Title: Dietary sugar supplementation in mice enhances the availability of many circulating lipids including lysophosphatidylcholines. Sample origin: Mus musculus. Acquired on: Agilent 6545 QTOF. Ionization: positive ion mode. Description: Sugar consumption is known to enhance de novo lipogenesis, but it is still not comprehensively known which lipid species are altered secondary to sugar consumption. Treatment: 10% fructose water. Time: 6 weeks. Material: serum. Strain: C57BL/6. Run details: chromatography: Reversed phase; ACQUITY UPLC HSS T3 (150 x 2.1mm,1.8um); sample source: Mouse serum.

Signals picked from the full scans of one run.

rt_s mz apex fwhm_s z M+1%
1486 193.2 1.6e3 5 - -
1486 273.3 1.3e3 6 1 24
1486 285.3 8.7e2 5 - -
1486 221.2 7.2e2 4 - -
1486 159.1 6.1e2 6 - -
1486 271.2 5.9e2 6 - -
1486 191.2 5.1e2 6 - -
1486 299.3 4.9e2 7 - -
1486 231.2 4.6e2 4 - -
1486 1063.0 3.8e2 4 1 86
1486 173.1 3.5e2 4 - -
1486 1302.2 3.5e2 3 1 86
1486 189.2 1.9e3 6 - -
1486 217.2 1.9e3 6 - -
1486 233.2 1.7e3 5 1 23
1486 247.2 1.7e3 7 1 21
1486 201.2 1.6e3 5 - -
1486 219.2 1.4e3 6 - -
1486 992.9 1.4e3 5 1 85
1486 165.2 1.1e3 6 - -
1486 179.2 9.2e2 7 - -
1486 261.3 8.3e2 6 - -
1486 652.6 7.1e2 6 - -
1486 195.1 4.8e2 4 - -
1486 391.3 4.7e2 4 - -
1487 229.2 1.9e3 5 - -
1487 313.3 9.6e2 6 - -
1487 151.1 8.6e2 3 - -
1487 235.2 6.2e2 6 - -
1487 150.1 4.7e2 6 - -
1487 438.4 3.8e2 14 - -
1487 1037.0 3.6e2 3 - -
1487 836.6 3.3e2 7 - -
1487 205.2 1.1e3 6 - -
1487 207.2 7.3e2 7 - -
1487 737.7 6.7e2 7 1 75
1487 1293.2 4.9e2 3 1 87
1488 966.9 1.1e3 5 1 81
1488 994.9 6.1e2 7 - -
1488 260.2 4.0e2 7 - -
